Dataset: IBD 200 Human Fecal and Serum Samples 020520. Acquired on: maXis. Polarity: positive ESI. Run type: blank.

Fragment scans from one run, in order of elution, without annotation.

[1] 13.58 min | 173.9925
mass/charge: 90.903 92.900 72.937 74.933 71.928 118.908 89.940 60.987 112.958 91.934 110.911 84.960 62.982
Intensity: 999 279 146 109 106 97 91 84 74 53 50 49 48

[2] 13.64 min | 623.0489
mass/charge: 540.007 477.988 558.019 475.995 393.970 455.988 541.011 413.975 415.970 351.960 331.953 457.984 559.025
Intensity: 999 383 342 199 185 181 145 115 114 79 79 67 60

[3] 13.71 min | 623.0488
mass/charge: 540.007 477.988 558.019 455.988 475.996 393.970 415.973 413.977 541.011 331.952 351.962 457.982 289.947 353.958
Intensity: 999 339 286 200 180 130 101 97 89 84 57 56 44 38

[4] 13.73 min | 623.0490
mass/charge: 540.006 477.990 558.015 393.973 475.996 455.988 415.971 413.975 541.012 289.942 351.959 331.955 457.981 395.964
Intensity: 999 395 329 203 201 181 147 127 97 79 70 62 52 48
